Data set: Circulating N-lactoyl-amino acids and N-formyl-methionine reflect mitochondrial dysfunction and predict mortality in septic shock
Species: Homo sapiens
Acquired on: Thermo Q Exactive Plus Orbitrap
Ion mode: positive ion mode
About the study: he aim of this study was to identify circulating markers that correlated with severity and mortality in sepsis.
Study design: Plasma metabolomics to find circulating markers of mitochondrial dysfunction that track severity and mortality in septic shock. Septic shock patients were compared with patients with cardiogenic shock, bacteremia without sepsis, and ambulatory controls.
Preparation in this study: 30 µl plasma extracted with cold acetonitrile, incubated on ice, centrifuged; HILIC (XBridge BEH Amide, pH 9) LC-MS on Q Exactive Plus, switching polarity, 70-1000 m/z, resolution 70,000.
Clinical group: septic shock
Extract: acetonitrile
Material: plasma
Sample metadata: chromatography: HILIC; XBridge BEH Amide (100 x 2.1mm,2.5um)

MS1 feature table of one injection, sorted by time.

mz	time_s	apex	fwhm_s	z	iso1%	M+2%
175.071	273	8.2e4	5	-	-	-
118.050	273	8.1e4	5	-	-	-
189.123	273	7.8e4	7	-	-	-
222.155	273	7.2e4	5	-	-	-
159.065	273	6.1e4	6	-	-	-
147.118	273	5.1e4	5	-	-	-
563.069	274	2.3e5	6	-	-	-
302.196	274	2.2e5	8	-	-	-
151.058	274	2.1e5	6	-	-	-
148.043	274	1.8e5	5	-	-	-
508.138	274	1.8e5	4	-	-	-
457.161	274	9.6e4	5	-	-	-
151.055	274	8.2e4	5	-	-	-
363.154	274	4.0e4	10	-	-	-
519.088	275	9.5e5	5	-	-	-
983.239	275	9.3e5	5	1	70	-
390.009	275	6.2e5	5	-	-	-
433.999	275	3.0e5	5	-	-	-
744.676	275	2.4e5	9	-	-	-
751.162	275	1.4e5	8	-	-	-
521.085	275	1.4e5	4	-	-	-
491.114	277	1.0e6	5	-	-	-
324.058	277	6.5e5	6	-	-	-
227.005	277	5.9e5	6	-	-	-
167.027	277	5.9e5	6	-	-	-
156.022	277	5.8e5	7	-	-	-
832.177	277	3.7e5	5	-	-	-
120.281	277	2.7e5	8	-	-	-
86.095	277	1.9e5	11	-	-	-
940.693	277	1.7e5	7	-	-	-
211.028	277	1.4e5	9	-	-	-
563.351	277	1.3e5	4	-	-	-
118.044	278	1.1e6	4	-	-	-
876.168	278	9.8e5	5	1	46	-
126.012	278	8.6e5	7	-	-	-
258.024	278	7.7e5	7	-	-	-
84.081	278	7.3e5	6	-	-	-
961.758	278	6.4e5	6	1	56	-
972.248	278	5.9e5	6	2	86	-
513.122	278	5.8e5	4	-	-	-
243.065	278	5.3e5	5	-	-	-
338.236	278	5.0e5	6	-	-	-
368.048	278	4.8e5	5	-	-	-
184.528	278	4.7e5	7	-	-	-
203.175	278	4.5e5	4	-	-	-
469.132	278	3.8e5	5	-	-	-
335.217	278	2.8e5	7	-	-	-
85.088	278	2.6e5	6	-	-	-
182.025	278	2.2e5	7	-	-	-
485.124	278	2.2e5	9	-	-	-
198.525	278	1.8e5	7	-	-	-
481.485	278	1.5e5	11	-	-	-
463.805	278	1.3e5	7	-	-	-
156.019	278	1.3e5	11	-	-	-
181.018	278	1.0e5	8	-	-	-
125.004	279	8.4e5	6	-	-	-
732.185	279	7.5e5	8	2	63	-
156.011	279	4.4e5	6	-	-	-
183.033	279	3.0e5	11	-	-	-
158.040	279	1.7e5	7	-	-	-
176.092	279	1.1e5	8	-	-	-
282.179	279	9.9e4	9	-	-	-
334.159	279	8.4e4	9	-	-	-
236.162	280	1.1e6	6	-	-	-
281.198	280	4.4e5	8	-	-	-
117.389	280	3.3e5	9	-	-	-
118.790	280	3.0e5	7	-	-	-
222.183	280	2.5e5	8	-	-	-
258.144	280	2.0e5	6	-	-	-
92.037	280	6.7e4	26	-	-	-
743.176	281	8.0e5	5	2	101	-
294.214	281	3.7e5	6	-	-	-
74.096	281	3.2e5	57	-	-	-
920.131	281	9.0e4	9	-	-	-
201.984	283	1.1e6	5	-	-	-
495.225	283	6.3e5	6	1	25	-
118.072	283	6.2e5	5	-	-	-
503.615	283	5.0e5	6	-	-	-
88.076	283	4.5e5	44	-	-	-
440.006	283	2.0e5	6	-	-	-
704.090	283	1.9e5	5	-	-	-
205.155	283	1.3e5	9	-	-	-
104.103	284	1.1e6	11	-	-	-
553.743	284	7.0e5	4	-	-	-
708.135	284	5.1e5	7	-	-	-
605.624	284	4.7e5	7	1	36	-
98.096	284	3.1e5	5	-	-	-
104.094	284	2.3e5	12	-	-	-
686.153	284	2.1e5	7	-	-	-
520.091	284	1.2e5	7	-	-	-
419.027	284	9.4e4	11	-	-	-
391.012	284	9.0e4	6	-	-	-
626.353	285	6.9e5	6	1	33	-
432.311	285	4.5e5	5	1	18	-
450.321	285	4.4e5	5	1	30	-
258.109	285	1.9e5	5	-	-	-
71.485	285	1.3e5	5	-	-	-
126.066	285	1.3e5	5	-	-	-
708.636	285	1.0e5	5	2	130	-
807.427	286	8.0e5	5	-	-	-
373.273	286	5.9e5	5	-	-	-
670.317	286	4.2e5	5	-	-	-
589.298	286	4.2e5	7	1	41	-
597.707	286	2.4e5	5	-	-	-
566.332	286	1.8e5	6	-	-	-
104.689	286	1.7e5	5	-	-	-
148.114	286	1.6e5	7	-	-	-
103.530	286	1.5e5	7	-	-	-
586.716	286	1.5e5	5	-	-	-
95.049	287	7.4e5	7	-	-	-
118.065	287	4.4e5	12	-	-	-
251.196	287	3.9e5	6	-	-	-
121.065	287	3.2e5	7	-	-	-
183.078	287	3.0e5	6	-	-	-
201.160	287	1.9e5	6	-	-	-
748.389	287	1.7e5	5	-	-	-
103.054	287	1.7e5	6	-	-	-
107.049	287	1.5e5	6	-	-	-
137.060	287	1.4e5	7	-	-	-
379.149	287	1.2e5	12	-	-	-
223.108	287	1.0e5	5	-	-	-
223.100	287	9.7e4	8	-	-	-
172.083	287	9.6e4	8	-	-	-
245.082	287	9.2e4	12	-	-	-
109.065	287	8.0e4	7	-	-	-
363.154	287	7.9e4	11	-	-	-
143.082	287	5.9e4	9	-	-	-
560.306	287	5.2e4	7	-	-	-
206.029	287	4.5e4	5	-	-	-
356.141	287	4.3e4	6	-	-	-
204.063	288	4.0e5	7	-	-	-
228.010	288	3.4e5	7	-	-	-
958.935	288	3.0e5	5	-	-	-
226.045	288	2.9e5	7	-	-	-
348.069	288	2.5e5	7	-	-	-
427.024	288	2.2e5	7	-	-	-
433.031	288	1.7e5	7	-	-	-
799.108	288	1.3e5	5	-	-	-
90.091	288	1.2e5	16	-	-	-
164.070	288	7.9e4	9	-	-	-
194.045	288	7.6e4	9	-	-	-
132.044	288	7.5e4	7	-	-	-
220.037	288	6.3e4	5	-	-	-
320.197	288	5.2e4	6	-	-	-
383.057	290	4.2e5	6	-	-	-
138.055	290	3.9e5	6	-	-	-
246.108	290	3.1e5	7	-	-	-
307.026	290	2.8e5	8	-	-	-
726.072	290	1.7e5	5	-	-	-
349.073	290	1.5e5	6	-	-	-
165.991	290	1.5e5	6	-	-	-
408.073	290	1.5e5	5	-	-	-
306.030	290	1.0e5	7	-	-	-
490.174	290	9.4e4	5	-	-	-
243.984	290	8.3e4	5	-	-	-
101.071	290	7.9e4	39	-	-	-
477.213	290	7.9e4	8	-	-	-
219.097	290	7.0e4	7	-	-	-
188.071	290	5.1e4	11	-	-	-
392.287	290	5.0e4	13	-	-	-
391.101	291	7.2e5	7	1	14	-
144.009	291	6.5e5	5	-	-	-
223.966	291	6.3e5	6	-	-	-
378.146	291	5.9e5	14	-	-	-
175.071	291	2.3e5	5	-	-	-
407.075	291	2.1e5	9	-	-	-
390.105	291	1.8e5	7	-	-	-
187.108	291	1.5e5	11	-	-	-
337.175	291	1.4e5	8	-	-	-
337.109	291	1.1e5	4	-	-	-
205.057	291	1.1e5	8	-	-	-
743.432	291	9.2e4	5	-	-	-
98.071	291	8.4e4	40	-	-	-
512.137	291	7.3e4	5	-	-	-
323.000	291	6.9e4	8	-	-	-
406.079	291	6.7e4	6	-	-	-
159.064	291	5.5e4	7	-	-	-
319.063	292	1.0e6	6	-	-	-
74.024	292	9.2e5	6	-	-	-
244.079	292	6.8e5	11	-	-	-
129.066	292	5.2e5	8	-	-	-
169.058	292	4.4e5	7	-	-	-
136.043	292	4.1e5	7	-	-	-
147.076	292	3.3e5	7	-	-	-
188.103	292	2.8e5	6	-	-	-
162.050	292	2.5e5	11	-	-	-
120.011	292	2.4e5	7	-	-	-
495.976	292	2.4e5	5	-	-	-
159.113	292	2.2e5	8	-	-	-
219.010	292	2.2e5	7	-	-	-
190.107	292	1.5e5	7	-	-	-
370.962	292	1.5e5	7	-	-	-
628.128	292	1.4e5	8	-	-	-
894.939	292	1.3e5	8	-	-	-
170.079	292	1.1e5	6	-	-	-
337.142	292	1.1e5	14	-	-	-
103.050	292	7.9e4	13	-	-	-
157.097	292	7.8e4	5	-	-	-
643.332	292	7.8e4	7	-	-	-
263.142	292	6.4e4	5	-	-	-
